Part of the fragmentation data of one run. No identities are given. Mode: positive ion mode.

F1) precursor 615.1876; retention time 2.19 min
190.021;2
213.986;2
251.166;2
270.213;2
301.069;22
305.170;2
309.012;2
337.021;4
337.104;100
338.110;20
339.104;2
361.666;2
412.910;2
423.087;2
446.702;2
471.045;2
481.488;2
526.445;2
535.554;2
579.522;2
586.176;2
612.205;2

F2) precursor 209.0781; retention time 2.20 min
105.029;10
109.102;7
143.997;10
149.060;62
151.007;8
159.100;11
165.037;6
178.085;6
181.964;9
184.972;13
185.046;6
186.108;9
190.100;4
191.143;5
203.062;7
209.080;100

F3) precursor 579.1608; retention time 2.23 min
123.079;8
133.102;7
197.016;10
205.050;6
227.000;8
288.915;7
301.075;100
302.077;11
303.116;7
312.158;9
337.102;45
338.106;27
365.137;14
366.136;16
372.827;13
390.093;10
437.074;7
437.186;8
449.022;9
480.173;9
531.020;7
576.250;8

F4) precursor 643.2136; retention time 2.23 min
149.062;13
159.093;5
174.106;5
201.990;5
203.029;5
241.894;5
294.973;5
317.049;5
331.078;5
338.075;6
365.101;9
365.136;100
366.135;16
367.140;10
395.734;6
400.085;6
431.219;6
470.131;5
474.964;7
478.042;5
506.815;5
612.401;7

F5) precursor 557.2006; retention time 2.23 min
115.077;10
137.058;12
227.041;17
277.105;14
278.113;10
279.079;14
279.121;100
281.132;38
282.144;11
283.150;19
301.067;34
302.994;10
337.113;12
338.965;14
352.916;12
369.096;18
409.677;11
413.091;12
430.680;12
488.064;14
493.041;10
499.256;13

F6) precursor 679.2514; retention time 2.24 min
325.773;2
334.091;2
337.105;48
337.161;2
338.106;10
342.143;2
354.981;2
364.739;2
365.089;2
365.135;100
366.140;22
367.140;3
389.050;2
431.052;2
484.129;3
509.388;2
512.069;3
545.794;2
557.170;2
581.788;2
596.103;2
677.188;2

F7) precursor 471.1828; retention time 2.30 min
181.047;15
215.014;10
223.074;8
228.000;8
233.087;12
234.088;15
238.151;9
259.077;13
273.074;8
275.089;11
313.070;9
319.386;8
361.106;8
363.088;8
365.130;9
386.974;11
402.023;8
413.241;8
451.979;8
469.156;9
469.228;9
471.184;100

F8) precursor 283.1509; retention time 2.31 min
84.957;6
105.032;17
118.922;8
135.048;8
138.094;7
141.068;8
145.050;8
146.067;7
167.076;7
179.004;7
211.110;7
216.182;7
220.012;8
221.042;8
235.054;7
241.093;7
255.040;6
264.174;8
265.146;21
266.020;6
266.156;12
283.153;100

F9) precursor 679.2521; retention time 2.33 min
159.076;2
204.098;2
243.099;3
278.999;2
317.033;2
337.105;52
338.112;13
339.105;3
365.137;100
366.001;3
366.099;3
366.139;17
367.149;2
407.018;2
462.113;2
469.306;2
512.691;2
522.698;2
551.558;2
575.440;2
579.681;2
589.956;2

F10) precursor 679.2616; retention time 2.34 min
106.036;2
152.044;2
154.083;2
337.105;44
338.018;2
338.109;8
339.109;4
362.116;2
365.136;100
366.137;20
367.142;6
367.193;2
369.221;2
382.947;2
490.546;3
493.074;2
496.106;2
501.211;2
524.172;2
535.127;2
582.220;2
677.262;2

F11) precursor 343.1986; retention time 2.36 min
105.033;42
113.059;3
116.068;5
140.050;4
145.056;4
159.120;4
163.075;100
164.078;11
169.131;4
170.080;4
181.048;11
195.959;4
197.084;3
202.106;15
209.074;3
235.091;4
237.027;4
243.149;6
257.041;4
316.094;3
326.033;4
343.199;6

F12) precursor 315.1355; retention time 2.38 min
105.034;10
149.015;1
149.059;100
150.038;1
150.063;11
151.065;1
248.795;1
294.060;1

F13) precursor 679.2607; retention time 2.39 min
93.071;2
105.034;2
163.071;2
237.075;2
286.897;2
305.092;2
337.106;43
338.106;11
339.110;4
340.131;2
365.054;3
365.135;100
366.050;2
366.098;3
366.137;16
367.144;3
429.144;2
433.036;2
455.102;2
465.162;2
518.749;2
527.127;2

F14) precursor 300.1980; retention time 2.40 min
99.042;10
102.090;28
123.118;11
124.116;8
125.061;7
145.090;8
159.064;11
192.971;8
193.006;7
193.139;100
202.108;30
209.065;7
213.150;7
216.122;13
223.038;8
225.035;7
228.062;7
250.153;8
253.058;8
280.057;10
283.010;9
300.199;54

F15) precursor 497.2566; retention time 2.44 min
84.005;10
124.054;6
129.070;5
137.060;13
137.100;5
138.060;9
156.079;6
181.049;5
257.035;5
267.153;7
271.095;16
281.047;5
295.055;5
315.091;6
323.054;8
354.050;5
355.022;5
453.209;6
479.028;6
479.253;26
480.266;7
497.256;100

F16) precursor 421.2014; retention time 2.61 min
116.073;7
137.062;7
149.062;9
161.060;8
173.080;8
176.945;7
181.083;7
186.098;11
187.077;8
205.080;7
211.104;9
233.076;12
246.050;8
249.107;11
253.004;8
271.066;8
290.096;8
296.152;8
318.151;7
355.109;9
418.674;13
421.206;100

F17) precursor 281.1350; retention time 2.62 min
96.048;10
108.047;6
124.054;8
125.096;6
127.037;6
136.033;7
139.036;6
150.031;6
197.083;5
201.092;6
205.063;7
213.025;6
223.114;6
236.134;5
239.073;7
251.121;10
255.057;6
257.134;6
272.096;6
279.113;7
279.176;7
281.136;100

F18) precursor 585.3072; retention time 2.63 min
267.161;11
292.941;5
320.130;5
321.145;5
325.154;7
330.194;5
337.104;19
338.105;6
366.984;5
382.987;6
394.032;5
398.109;6
402.149;7
428.154;6
453.183;9
496.110;5
520.309;5
567.297;13
568.306;10
569.516;5
575.725;5
585.306;100

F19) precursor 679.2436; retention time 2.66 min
123.084;2
175.075;2
213.095;2
223.953;2
249.111;2
259.222;2
283.099;2
292.887;2
337.105;60
338.108;13
339.110;4
341.124;3
343.109;2
360.116;2
365.052;3
365.135;100
366.137;29
367.142;4
371.079;2
422.038;2
484.150;2
662.994;2

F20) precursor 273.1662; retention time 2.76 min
95.045;5
160.079;6
165.063;8
168.977;5
175.121;11
190.997;5
193.082;8
194.991;7
197.026;8
216.238;5
217.038;8
229.055;7
229.996;8
257.090;13
258.037;8
265.936;7
273.167;100

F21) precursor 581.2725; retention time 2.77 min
105.033;1
119.018;1
151.132;1
167.077;1
181.083;1
186.054;1
233.080;1
265.107;2
265.143;2
266.218;1
267.093;1
267.157;100
268.160;14
269.172;3
326.101;1
335.182;1
337.105;16
338.090;2
419.084;1
558.834;1
579.305;2
579.341;1

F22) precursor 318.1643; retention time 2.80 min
91.056;7
93.076;6
105.032;5
106.037;10
107.051;5
125.085;7
126.086;5
137.058;7
147.120;6
149.060;59
150.063;35
151.066;11
161.059;6
222.048;7
232.029;5
276.985;6
281.078;6
294.141;6
295.872;6
298.086;6
307.664;5
318.164;100

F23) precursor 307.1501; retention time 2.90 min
83.088;59
86.096;62
112.921;53
114.090;62
118.998;59
123.045;59
145.045;59
149.062;100
157.061;59
171.008;57
179.105;70
185.047;55
198.057;57
201.041;60
259.206;47
262.098;64
266.035;60
269.031;60
270.063;64
273.056;47
289.091;53
305.089;64

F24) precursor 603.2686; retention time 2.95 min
171.032;1
209.049;4
227.058;14
228.062;1
231.053;1
245.069;35
246.076;4
263.080;35
264.082;6
265.082;2
281.090;2
365.132;1
415.163;100
416.168;20
417.167;5
433.175;5
434.178;1

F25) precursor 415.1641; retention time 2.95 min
75.055;4
145.065;4
149.060;6
163.044;4
171.033;7
189.043;9
202.069;6
207.060;4
209.046;15
223.096;4
227.060;47
228.063;9
229.084;4
233.071;6
233.164;5
235.105;4
245.069;94
246.070;6
263.081;82
264.082;15
281.092;8
415.165;100

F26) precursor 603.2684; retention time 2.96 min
207.101;4
209.074;4
227.062;8
245.071;24
261.113;6
263.080;60
264.080;7
291.114;7
311.130;4
318.186;6
336.067;4
337.104;9
343.139;6
365.137;9
399.124;4
414.753;5
415.164;100
416.163;24
417.171;8
433.171;5
434.160;5
601.257;6

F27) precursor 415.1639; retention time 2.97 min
130.054;8
145.055;7
149.057;11
173.075;8
202.070;10
210.123;8
217.063;8
227.057;29
233.079;22
237.054;11
245.070;70
263.080;65
264.078;9
265.075;14
266.073;10
288.127;21
315.146;9
321.099;9
329.083;9
370.149;9
399.245;9
415.162;100

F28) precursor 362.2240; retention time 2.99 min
80.048;8
88.051;7
89.060;71
102.068;8
105.029;20
124.081;19
131.070;7
133.086;100
135.105;9
144.071;9
155.078;7
155.102;16
163.074;57
164.080;18
164.111;17
175.098;14
177.113;41
199.126;27
210.996;7
263.092;8
276.090;9
324.665;7

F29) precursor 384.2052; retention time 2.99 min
89.059;7
133.088;4
137.027;3
144.079;4
147.049;2
151.047;2
166.088;4
177.112;4
228.125;2
232.120;3
245.072;2
251.081;3
254.147;2
283.172;2
286.238;3
358.915;3
365.194;3
381.697;7
382.117;2
382.188;5
382.232;3
384.206;100

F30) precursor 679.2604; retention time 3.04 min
141.813;2
146.043;1
162.036;1
193.952;2
219.108;2
225.114;1
243.095;2
335.139;2
337.035;2
337.103;35
338.106;15
339.105;3
365.136;100
365.190;3
366.142;30
367.141;7
367.217;3
368.147;2
501.166;2
513.058;2
521.194;2
602.544;2

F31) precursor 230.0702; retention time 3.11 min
77.039;2
95.049;2
105.033;58
106.036;6
137.012;1
145.017;3
149.059;14
150.064;9
151.064;1
160.991;7
163.027;6
179.001;14
180.003;1
181.038;6
197.012;25
198.017;2
207.055;7
212.103;2
215.022;30
216.028;4
225.065;7
230.070;100

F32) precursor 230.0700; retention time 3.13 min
77.039;1
95.049;2
105.033;70
106.037;7
117.001;1
145.017;4
149.059;16
150.062;10
160.991;7
163.027;9
179.001;15
180.004;1
181.038;5
197.012;23
198.017;2
207.053;7
212.097;4
215.022;34
216.026;2
225.062;10
226.070;1
230.070;100

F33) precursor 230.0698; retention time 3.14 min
95.051;2
105.033;64
106.038;8
116.999;3
137.013;1
145.017;3
149.059;16
150.062;13
160.991;9
163.027;9
179.001;12
180.006;2
181.038;7
197.012;23
198.012;3
207.054;5
212.100;3
215.023;46
216.026;5
219.012;1
225.062;9
230.070;100

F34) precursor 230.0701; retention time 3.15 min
77.038;1
105.033;46
106.036;6
109.104;1
117.002;2
126.091;1
145.015;2
149.059;16
150.062;8
160.989;6
163.027;5
179.001;11
181.040;5
197.013;12
207.051;4
211.095;1
212.101;1
215.022;21
216.029;2
225.063;5
226.070;1
230.071;100

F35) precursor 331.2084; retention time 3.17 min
89.058;3
105.032;7
132.972;2
145.017;2
149.059;100
149.161;2
150.063;5
151.042;2
192.096;2
197.011;7
203.050;3
215.021;2
230.071;14
230.099;2
267.057;8
278.023;2
285.069;4
295.046;2
320.170;2
329.179;5
329.202;5
331.208;90

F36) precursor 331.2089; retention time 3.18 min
105.032;7
107.048;2
149.060;52
150.062;5
168.062;2
181.039;2
181.056;4
215.023;4
226.107;5
230.072;6
231.155;2
234.115;2
276.231;2
282.105;2
285.060;2
285.089;2
288.062;2
293.096;2
301.115;2
322.807;2
329.197;12
331.209;100

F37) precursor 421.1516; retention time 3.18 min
105.033;13
106.037;2
149.060;100
150.064;9
197.012;3
211.064;4
211.096;42
212.100;8
218.084;2
229.079;5
232.054;4
233.069;2
243.126;2
247.085;29
258.105;2
265.099;4
287.089;2
329.043;3
334.086;2
402.121;2
419.247;4
421.156;22

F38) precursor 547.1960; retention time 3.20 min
181.051;1
233.078;18
234.083;2
337.104;100
338.054;1
338.107;18
339.110;4

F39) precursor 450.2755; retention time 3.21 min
80.055;15
89.061;82
110.051;7
111.076;13
123.082;8
133.086;100
144.054;8
146.098;14
155.099;26
177.110;66
199.123;38
219.123;9
221.136;22
233.080;33
239.120;12
244.085;7
267.054;13
333.005;13
373.096;9
407.111;9
433.165;12
448.246;8

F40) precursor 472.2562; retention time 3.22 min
87.045;3
89.058;4
129.070;5
133.084;11
166.092;6
177.112;9
188.103;5
196.091;6
215.018;8
232.128;5
233.076;12
247.058;5
261.110;14
263.122;5
265.143;4
461.271;11
461.764;6
469.246;9
469.747;6
470.093;3
470.276;6
472.261;100

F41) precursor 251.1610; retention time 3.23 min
110.062;6
125.986;4
139.035;6
143.052;6
151.000;5
154.060;5
163.078;5
166.134;6
167.064;4
175.116;9
178.986;4
191.932;3
219.098;5
222.024;4
224.051;5
244.979;6
247.089;6
251.158;100

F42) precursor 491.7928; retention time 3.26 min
89.059;46
108.134;15
177.115;56
178.998;20
181.049;21
188.106;25
210.028;20
210.113;40
215.031;35
220.023;19
231.061;15
265.160;15
267.039;15
279.156;16
281.140;18
303.041;23
376.053;25
427.184;14
434.125;16
437.922;16
472.292;15
483.286;100

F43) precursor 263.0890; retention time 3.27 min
86.092;7
109.098;8
123.085;6
124.110;7
151.114;8
167.181;9
171.103;8
178.057;7
181.086;11
190.972;7
194.966;14
207.055;16
223.004;9
227.130;8
231.062;21
232.062;7
238.059;12
246.745;8
247.138;7
261.115;23
261.139;8
263.086;100

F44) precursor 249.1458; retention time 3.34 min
79.054;9
84.960;5
97.060;7
105.036;10
115.034;9
129.027;7
129.053;15
138.981;5
139.036;6
159.120;7
160.989;6
173.128;5
187.034;8
195.055;10
195.091;5
197.010;13
208.121;10
221.080;15
234.932;9
249.144;100

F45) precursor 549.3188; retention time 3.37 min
89.060;15
102.070;2
113.056;1
133.087;5
144.073;1
166.089;3
168.103;1
177.115;2
188.103;4
210.119;5
221.135;4
233.079;13
235.079;1
243.152;2
254.145;3
255.153;1
259.081;2
282.076;1
337.105;100
338.105;14
339.113;2
549.322;3

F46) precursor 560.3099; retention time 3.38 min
89.061;11
131.066;3
133.091;5
185.050;4
188.107;4
221.139;4
232.137;3
233.075;3
265.161;4
337.103;4
338.108;4
417.756;3
514.776;3
528.268;3
535.291;3
549.335;9
549.823;4
557.304;11
557.821;7
558.314;7
558.810;4
560.310;100

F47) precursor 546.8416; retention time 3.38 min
87.045;1
89.060;7
133.087;7
134.087;2
144.077;1
166.087;2
177.111;3
188.099;2
201.109;1
204.076;1
210.116;4
232.118;2
233.078;13
233.120;1
234.080;2
337.105;100
338.108;17
339.111;4
365.129;2
427.107;1
526.307;1
545.283;1

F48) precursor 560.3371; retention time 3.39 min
89.056;33
133.086;100
142.094;16
155.101;42
168.114;14
177.115;97
199.131;29
219.123;13
221.137;22
232.130;18
243.154;30
265.170;19
277.073;15
287.173;19
298.172;20
337.107;73
425.153;13
549.309;18
549.826;13
557.800;24
557.826;17
558.320;18

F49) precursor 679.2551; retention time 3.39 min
125.098;3
136.937;2
167.068;3
181.047;4
219.100;2
243.096;4
284.020;3
307.134;3
337.104;55
337.178;3
338.107;14
346.935;3
365.041;3
365.135;100
366.138;28
367.106;3
367.210;3
376.929;2
511.104;3
526.283;2
598.496;2
617.563;2

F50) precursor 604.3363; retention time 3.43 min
87.046;3
89.060;13
133.084;7
177.111;7
188.105;7
210.118;5
232.128;4
263.149;3
289.103;28
290.102;3
320.686;3
337.107;4
365.133;6
375.190;3
496.737;3
593.348;5
593.844;6
594.347;4
601.327;13
601.855;19
602.354;13
604.338;100

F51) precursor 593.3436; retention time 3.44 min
87.042;13
89.060;100
117.090;9
133.085;75
166.089;27
177.113;23
188.103;23
210.121;8
221.133;9
232.130;19
233.079;10
244.092;10
254.147;8
283.171;14
337.104;9
343.163;52
344.166;10
345.181;30
365.136;9
468.253;23
470.265;11
591.319;31

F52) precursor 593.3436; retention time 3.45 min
89.058;29
107.048;9
117.090;11
133.085;52
177.111;29
188.104;16
210.118;14
211.122;15
221.135;19
232.126;18
276.149;18
307.168;26
343.164;100
344.170;50
345.179;19
365.132;9
467.233;8
468.232;9
590.313;17
590.844;8
591.317;60
591.374;15

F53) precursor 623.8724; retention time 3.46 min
89.059;56
133.085;30
166.093;20
177.112;16
197.009;13
254.116;13
270.136;16
298.162;11
337.103;18
344.172;21
452.220;12
468.136;12
468.253;26
469.239;11
593.342;14
594.349;13
615.354;20
615.865;20
621.406;18
621.901;19
622.028;51
623.873;100

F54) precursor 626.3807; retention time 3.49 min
89.061;52
124.081;26
133.085;93
155.099;21
177.112;100
221.141;50
229.133;12
239.159;14
265.161;21
337.103;17
343.165;21
356.114;15
365.136;13
371.223;13
401.134;26
468.253;13
585.537;15
593.335;33
595.346;14
616.375;14
623.242;13
624.355;28

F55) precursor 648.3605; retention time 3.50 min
89.057;3
133.083;2
149.060;4
177.104;2
221.137;2
233.072;1
254.145;2
285.069;2
305.062;1
335.180;3
337.104;100
338.106;14
339.111;2
401.112;1
470.274;1
637.371;5
637.880;2
638.363;1
645.345;3
645.887;8
646.392;7
648.367;29

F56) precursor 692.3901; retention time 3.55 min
89.057;7
161.096;5
177.109;7
187.109;6
244.896;6
276.151;6
337.100;13
353.023;5
365.197;5
477.143;7
520.169;5
541.250;7
555.143;6
580.054;6
591.002;5
605.832;6
648.238;6
681.392;8
689.864;7
689.917;24
690.413;32
692.391;100

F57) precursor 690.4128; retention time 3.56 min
89.059;88
102.066;51
133.083;60
166.093;85
243.061;71
278.967;59
298.162;84
333.204;77
337.101;71
349.200;48
377.183;71
378.075;52
489.307;61
562.309;67
679.447;57
679.914;45
681.406;69
681.903;65
682.423;69
687.368;100
687.431;85
688.385;55

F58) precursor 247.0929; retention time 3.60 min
89.020;7
110.086;11
123.041;7
127.115;14
138.026;10
164.986;7
179.007;5
188.089;8
189.095;7
189.167;7
197.009;8
203.099;9
206.031;10
215.039;12
223.002;10
230.154;7
235.107;22
245.118;5
247.093;100

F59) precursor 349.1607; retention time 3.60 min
131.084;4
149.099;4
155.097;4
157.059;4
179.110;4
197.012;4
217.076;6
224.125;4
257.908;4
272.018;4
272.103;6
273.186;5
282.089;6
285.186;4
290.129;5
291.163;4
293.206;4
307.845;6
316.063;4
347.177;6
347.221;4
349.160;100

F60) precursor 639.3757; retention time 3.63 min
149.061;14
197.117;14
215.020;12
223.061;12
231.119;14
267.093;11
285.162;22
325.199;12
327.838;15
334.135;12
344.167;16
422.253;15
468.248;72
469.254;34
469.291;12
557.209;17
557.243;12
593.336;100
594.368;23
637.178;13
637.548;20
639.379;73

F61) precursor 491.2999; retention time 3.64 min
80.055;43
87.046;26
89.059;90
102.070;19
124.079;46
131.068;15
133.085;100
134.086;17
146.093;23
149.062;16
155.099;35
177.114;39
199.124;26
221.135;26
233.082;14
236.156;14
267.050;14
275.120;14
334.100;15
365.092;13
395.104;13
459.154;12

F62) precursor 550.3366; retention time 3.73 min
83.088;3
133.085;11
177.088;4
177.117;7
181.048;6
197.119;3
218.107;3
230.981;2
233.077;11
242.093;3
265.161;3
298.166;8
299.168;5
337.104;100
338.108;29
339.118;6
371.123;3
396.719;3
422.240;3
534.282;3
547.324;6
548.340;4

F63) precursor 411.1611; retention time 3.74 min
89.063;5
161.076;5
163.074;5
173.138;5
200.106;5
220.138;5
222.039;5
258.047;4
267.125;4
291.117;7
305.131;5
311.129;7
312.921;5
351.139;12
353.012;5
358.260;7
362.125;5
376.099;5
392.145;5
409.085;6
409.259;7
411.165;100

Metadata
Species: Homo sapiens
Instrument: maXis
Preparation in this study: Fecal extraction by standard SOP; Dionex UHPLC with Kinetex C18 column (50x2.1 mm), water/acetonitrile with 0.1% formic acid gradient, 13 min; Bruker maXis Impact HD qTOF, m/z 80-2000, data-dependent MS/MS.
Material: feces
Project: Danone fermentation study
Keywords: fecal, fermentation, fermented foods
MassIVE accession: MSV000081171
